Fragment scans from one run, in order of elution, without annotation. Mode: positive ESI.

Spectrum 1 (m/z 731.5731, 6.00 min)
mz,intensity
86.0970,13
124.9994,32
184.0729,999
185.0757,272
548.4683,17
672.4547,20
729.1866,44

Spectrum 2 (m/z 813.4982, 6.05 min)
mz,intensity
184.0720,21
341.3041,53
342.3072,47
545.4514,11
627.5325,103
628.5369,999
669.4454,21
728.5179,120
755.5362,14

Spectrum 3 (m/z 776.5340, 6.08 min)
mz,intensity
184.0726,76
349.2740,9
352.2876,7
354.2776,8
385.2740,9
466.2820,8
505.3394,10
589.6691,9
591.5321,608
635.5032,478
705.4427,6
717.4474,13
774.0289,7
776.5325,999

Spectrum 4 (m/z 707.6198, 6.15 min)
mz,intensity
86.0966,11
124.9989,29
184.0726,999
185.0755,337
186.0765,128
705.3112,21

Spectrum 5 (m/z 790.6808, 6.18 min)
mz,intensity
86.0963,23
184.0719,268
363.2882,10
591.5314,10
603.5305,24
604.5354,34
605.5434,288
623.5125,13
649.5163,348
732.5521,999
782.5702,17
790.6788,233

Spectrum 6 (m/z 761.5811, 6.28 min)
mz,intensity
124.9997,8
184.0734,298
185.0764,120
186.0778,89
187.0810,12
620.5319,6
758.5695,9
759.1312,12
761.5795,999

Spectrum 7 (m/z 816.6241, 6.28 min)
mz,intensity
184.0727,252
185.0770,32
186.0795,24
341.3033,29
342.3114,30
629.5491,115
630.5533,145
631.5567,786
673.5168,51
674.5206,65
675.5261,552
733.5613,32
758.5685,999
816.6234,202

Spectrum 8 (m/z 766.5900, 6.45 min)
mz,intensity
203.1786,30
265.2516,25
269.2253,21
330.2783,34
339.2883,181
361.2725,18
393.2989,19
480.3075,16
623.5073,22
625.5166,999
626.1601,16
626.5488,32
627.1465,19
764.0657,17

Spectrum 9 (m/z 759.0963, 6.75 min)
mz,intensity
124.9992,24
184.0727,999
185.0757,142

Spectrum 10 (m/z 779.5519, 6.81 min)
mz,intensity
184.0737,83
478.3300,94
479.3348,21
504.3459,135
577.5170,46
578.5184,22
594.5521,65
638.5220,59
639.5313,21
651.4359,32
651.9340,26
739.4612,23
771.5710,28
779.5580,999

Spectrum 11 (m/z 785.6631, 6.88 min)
mz,intensity
124.9996,21
184.0730,999
185.0760,88
783.0587,16
784.0645,39

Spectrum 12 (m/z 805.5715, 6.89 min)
mz,intensity
341.3030,16
504.3448,232
505.3495,22
523.3192,17
577.5203,17
603.5352,58
651.5360,194
664.4443,74
664.9503,17
666.2736,16
718.5416,12
765.4506,11
765.4852,14
805.5750,999

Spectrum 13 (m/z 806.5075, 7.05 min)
mz,intensity
184.0725,78
343.1947,28
459.2176,13
504.3415,20
522.2225,13
621.5799,14
623.5005,125
651.5317,16
665.5509,999
747.4934,157
763.4611,148
763.4987,16
803.9957,13
806.5068,463

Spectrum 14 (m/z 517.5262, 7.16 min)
mz,intensity
264.2674,918
265.2712,999
271.2784,12

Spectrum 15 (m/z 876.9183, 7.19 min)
mz,intensity
184.0726,17
281.2932,10
339.3022,11
340.3943,999
537.5369,116
876.9243,992

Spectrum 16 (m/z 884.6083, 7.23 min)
mz,intensity
146.9793,6
504.3455,15
543.2349,10
602.3074,21
603.5326,13
679.5627,16
701.5447,98
701.5916,8
765.4726,10
802.5402,6
824.5424,35
825.5416,122
884.6132,999

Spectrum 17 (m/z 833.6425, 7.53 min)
mz,intensity
184.0720,17
649.5135,5
650.5209,10
650.5843,124
774.5207,10
774.5765,182
830.9688,10
833.6508,999

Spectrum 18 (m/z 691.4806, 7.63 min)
mz,intensity
293.1790,116
319.1939,85
321.2087,221
339.2201,133
377.2362,49
384.1426,79
413.2651,103
440.2042,110
441.2122,92
496.2713,144
497.2730,247
631.4602,532
665.5142,113
691.4836,999

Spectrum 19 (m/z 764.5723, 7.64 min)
mz,intensity
102.1280,206
184.0731,37
185.0756,13
495.2667,27
551.3286,44
579.5328,21
607.3921,71
663.4540,175
762.0977,6
764.5753,999

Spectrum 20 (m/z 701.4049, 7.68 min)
mz,intensity
321.2269,53
427.3007,25
504.3367,27
581.5407,19
603.5349,58
641.3543,60
641.5095,70
701.4073,999

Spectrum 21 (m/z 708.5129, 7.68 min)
mz,intensity
144.1359,25
311.2914,28
325.3021,19
383.1417,56
422.3678,64
495.2643,203
495.2907,17
504.3360,59
551.3240,224
565.5665,115
607.3860,236
648.5525,93
663.4513,783
708.5090,999

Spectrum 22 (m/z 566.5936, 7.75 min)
mz,intensity
281.2949,283
282.2809,967
283.2829,719
299.3060,286
300.3096,300
309.3266,277
310.3139,999
311.3145,841
327.3375,262
328.3407,355
548.5601,74
564.7498,39

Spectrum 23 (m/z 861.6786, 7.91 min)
mz,intensity
678.6155,102
802.5482,9
802.6072,203
832.6667,112
861.6829,999

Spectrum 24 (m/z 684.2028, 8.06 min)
mz,intensity
73.0472,11
147.0648,14
207.0316,27
221.0835,63
225.0417,13
266.9993,27
281.0505,36
295.1027,16
341.0183,196
355.0701,161
359.0282,45
400.9841,23
429.0891,344
684.2039,999

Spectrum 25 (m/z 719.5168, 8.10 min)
mz,intensity
321.2097,290
339.2198,87
339.2843,5
347.2267,18
377.2371,47
395.2456,12
403.2533,9
578.5212,12
599.4698,11
603.4644,9
604.5370,8
644.5283,46
659.4908,439
719.5111,999

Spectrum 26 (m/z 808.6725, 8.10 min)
mz,intensity
146.9809,127
184.0720,114
603.5322,208
625.5159,940
749.5072,999

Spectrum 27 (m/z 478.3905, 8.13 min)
mz,intensity
88.1132,999
460.2287,73
460.4528,29
478.3865,453

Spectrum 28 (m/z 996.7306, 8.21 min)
mz,intensity
339.2908,5
669.5443,108
669.5941,8
936.4732,11
936.6531,25
937.6051,5
996.7349,999

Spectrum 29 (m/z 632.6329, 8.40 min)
mz,intensity
252.2665,33
264.2682,253
264.2939,7
265.2704,97
266.2730,55
282.2782,44
283.2829,39
292.2981,7
367.3701,6
613.6387,7
614.6199,67
615.5816,168
630.5984,7
632.6260,999

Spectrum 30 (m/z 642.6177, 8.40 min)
mz,intensity
276.2675,65
313.2718,65
314.2764,83
339.2881,54
340.2930,118
341.2997,142
342.3076,86
343.3104,79
368.3226,102
369.3278,64
607.5583,651
624.6193,52
625.5670,63
642.6095,999

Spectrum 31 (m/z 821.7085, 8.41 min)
mz,intensity
184.0704,10
264.2673,21
521.3803,40
522.3819,36
523.3996,51
524.3982,76
601.5327,10
602.5209,39
638.6459,41
641.6420,16
762.6334,192
772.6436,12
818.9492,12
821.7036,999

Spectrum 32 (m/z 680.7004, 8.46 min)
mz,intensity
88.1122,129
265.2511,62
381.2991,999
409.3303,117
495.2638,27
551.3337,28
575.5023,101
593.5948,60
603.5333,273
607.3885,49
662.6718,37
663.4536,152
663.5546,34
680.7009,603

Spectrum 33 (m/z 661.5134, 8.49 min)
mz,intensity
292.2986,24
293.3036,23
303.2680,9
327.2906,8
341.3042,12
355.3229,9
377.3032,10
606.6209,8
631.6599,6
643.5670,15
643.6569,15
654.6374,57
659.4250,8
661.5168,999

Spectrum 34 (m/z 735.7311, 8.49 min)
mz,intensity
88.1126,333
184.0727,190
185.0763,32
264.2690,35
282.2805,13
497.3379,7
600.6092,26
612.6109,8
630.6203,179
648.6310,75
675.5219,6
702.4962,7
735.7349,999

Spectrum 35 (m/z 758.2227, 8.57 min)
mz,intensity
147.0651,15
184.0724,30
221.0842,32
281.0509,166
295.1039,12
299.0612,36
326.9656,16
341.0177,73
355.0701,57
359.0280,17
415.0367,60
429.0889,100
503.1076,145
758.2226,999

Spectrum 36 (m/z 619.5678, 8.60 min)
mz,intensity
71.0885,6
97.1013,7
123.1150,8
135.1180,7
264.2672,14
265.2649,7
278.2839,38
279.2858,25
293.2834,8
525.8870,7
589.6202,24
601.5757,7
601.6099,11
619.5668,999

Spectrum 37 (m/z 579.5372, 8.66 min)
mz,intensity
85.1012,8
95.0852,6
253.2498,18
270.3105,6
295.3074,9
296.2864,7
301.1403,128
522.5953,122
579.5336,999

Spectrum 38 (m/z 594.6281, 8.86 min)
mz,intensity
59.0624,68
309.3249,266
310.3096,999
311.3140,941
327.3357,409
328.3400,529
339.3456,35
536.5758,352
559.5412,27
562.5605,36
576.6085,222
577.5850,27
580.6484,27
592.6679,37

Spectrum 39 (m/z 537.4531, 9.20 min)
mz,intensity
57.0731,26
71.0871,29
83.0859,13
151.1428,10
217.1981,12
225.1867,35
239.2346,19
281.2946,108
282.0491,23
282.2791,216
282.3134,14
299.3067,112
416.0342,28
537.4521,999

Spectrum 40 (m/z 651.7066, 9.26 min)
mz,intensity
59.0637,12
88.1118,250
265.2674,13
281.2198,13
284.2913,25
284.3157,10
564.6061,999
591.3888,32
616.6075,15
633.6326,30
643.6238,44
643.6390,10
651.7096,615

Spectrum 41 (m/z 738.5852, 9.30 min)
mz,intensity
80.9472,20
372.3601,24
372.3822,20
466.3968,25
493.4211,46
494.4294,37
495.4290,19
521.4438,29
522.4514,19
597.4854,46
680.6199,188
703.5714,22
736.1797,23
738.5798,999

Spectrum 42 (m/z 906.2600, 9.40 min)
mz,intensity
221.0830,36
281.0510,36
295.1036,19
341.0172,55
355.0703,134
359.0290,16
429.0898,207
552.6077,15
577.5209,19
603.5372,23
604.5359,18
846.5480,21
870.7217,26
906.2607,999

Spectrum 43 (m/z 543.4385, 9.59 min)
mz,intensity
81.0704,16
83.0921,16
93.0671,8
216.1312,13
283.2590,15
507.5668,178
508.3293,68
526.8810,30
543.4379,999

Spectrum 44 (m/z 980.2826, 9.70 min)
mz,intensity
281.0518,81
295.1051,34
341.0154,24
355.0669,99
415.0316,34
429.0883,117
475.0102,32
503.1028,107
517.4200,23
895.6621,67
895.7401,31
920.5674,51
963.2477,23
980.2789,999

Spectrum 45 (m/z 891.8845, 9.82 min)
mz,intensity
88.1115,83
311.2358,79
547.4708,803
552.5144,76
577.5189,150
595.4727,79
604.5351,74
618.5148,80
621.4870,269
771.6386,84
871.6880,210
874.7585,114
875.7106,175
891.8872,999

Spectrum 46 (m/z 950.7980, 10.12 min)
mz,intensity
463.3761,24
465.3921,26
493.3867,140
509.3804,65
577.5187,13
601.5175,24
603.5324,139
605.5246,15
619.5267,18
679.5707,22
763.6664,36
773.6249,12
792.6691,12
950.7986,999

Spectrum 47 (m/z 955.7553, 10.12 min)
mz,intensity
487.3739,22
601.5165,16
615.4550,22
625.5109,15
684.5250,81
753.5997,29
767.6165,33
768.6204,109
769.6286,42
796.6176,27
797.6244,165
813.6182,97
909.7513,135
955.7545,999

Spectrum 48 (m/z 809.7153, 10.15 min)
mz,intensity
509.4553,613
510.4596,999
522.4583,225
535.4709,287
536.4751,585
537.4872,217
538.4897,420
549.4868,367
550.4904,771
563.5027,299
564.5057,715
577.5184,172
578.5214,472
592.5372,152

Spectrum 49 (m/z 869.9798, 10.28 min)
mz,intensity
339.2874,391
547.4728,597
549.4865,308
573.4883,795
575.5042,361
587.5053,554
599.5093,345
601.5142,566
603.5293,852
627.5394,302
851.7423,475
853.7249,320
855.7368,999
866.9421,290

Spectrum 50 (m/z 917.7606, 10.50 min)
mz,intensity
591.5243,13
592.5281,13
604.5372,24
605.5405,25
612.8867,48
613.8917,232
614.8958,26
616.5389,30
617.5392,49
618.5420,42
629.5429,14
900.8037,17
914.8010,15
917.7640,999

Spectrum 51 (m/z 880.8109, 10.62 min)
mz,intensity
577.5160,21
578.5190,87
579.5231,210
580.5270,258
581.5298,176
603.5390,8
604.5347,40
605.5388,90
606.5417,130
607.5450,87
608.5555,11
609.5583,13
863.7889,16
880.8112,999

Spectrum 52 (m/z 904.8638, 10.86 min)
mz,intensity
265.2516,21
339.2882,12
575.4997,24
577.5177,169
579.5325,109
603.5332,665
604.5368,121
605.5471,999
607.5628,16
631.5644,173
633.5795,40
887.8027,48
901.9132,17

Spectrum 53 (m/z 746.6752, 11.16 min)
mz,intensity
69.0715,19
135.1172,40
161.1297,22
184.0737,171
219.2133,34
287.2711,20
367.3284,89
369.3496,999
463.2165,37
593.6682,28
605.5418,71
626.8647,44
729.6429,86
746.6805,914

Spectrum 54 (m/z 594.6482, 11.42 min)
mz,intensity
57.0720,28
71.0896,20
85.1011,32
86.1024,17
282.3177,39
310.3044,25
310.3424,25
338.3804,39
340.3983,17
356.3882,999
548.6180,99
564.6419,56
592.7786,34

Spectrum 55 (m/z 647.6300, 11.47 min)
mz,intensity
71.0877,12
85.1015,13
340.3886,20
620.7051,981
647.6298,999

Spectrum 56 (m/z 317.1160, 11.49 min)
mz,intensity
59.0679,8
88.1092,14
98.0991,20
98.9764,29
128.9491,6
157.0238,6
161.0953,13
199.1418,28
256.8625,13
256.9619,193
256.9920,24
257.1334,16
274.9750,57
317.1139,999

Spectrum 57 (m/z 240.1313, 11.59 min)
mz,intensity
73.0336,139
84.0819,145
85.0414,439
106.0374,179
127.0860,999
157.9741,171
158.0167,82
164.0774,223
180.9792,410
198.9856,69
205.0973,70
222.1546,97
223.1589,317
240.1314,750

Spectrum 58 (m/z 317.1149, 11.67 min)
mz,intensity
67.0594,14
80.9485,19
95.0852,8
98.9746,29
121.0993,14
159.1142,35
174.0088,11
196.9454,23
197.0455,19
256.9646,179
274.9751,39
282.2497,21
299.2723,43
317.1144,999

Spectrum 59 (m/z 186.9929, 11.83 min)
mz,intensity
55.0571,125
85.9433,26
88.0229,79
104.9920,756
105.0056,115
113.9417,90
113.9495,60
127.0433,63
127.0624,286
127.9556,532
145.0649,34
145.1032,68
169.9645,999
186.9951,443

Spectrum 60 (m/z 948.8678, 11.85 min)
mz,intensity
201.1627,12
367.3395,13
369.3470,11
603.5302,37
623.5660,34
649.5101,10
649.5914,999
675.6030,28
675.6165,26
677.6412,23
948.8747,773

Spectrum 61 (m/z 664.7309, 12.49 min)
mz,intensity
282.3146,53
338.3771,64
495.2653,21
496.2690,57
510.5593,48
527.8951,19
551.3302,14
552.3311,60
576.6437,92
608.3937,70
629.5349,22
646.5580,12
647.5464,30
664.7350,999

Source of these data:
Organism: Homo sapiens
Time: 24 h
Material: cells
Treatment: oleic acid
Genotype: GCKR P446L variant overexpression
Dose: 200 uM
Strain: Huh7 Lok cell line
Method: QTOF positive mode
Medium: delipidated serum DMEM
Dataset: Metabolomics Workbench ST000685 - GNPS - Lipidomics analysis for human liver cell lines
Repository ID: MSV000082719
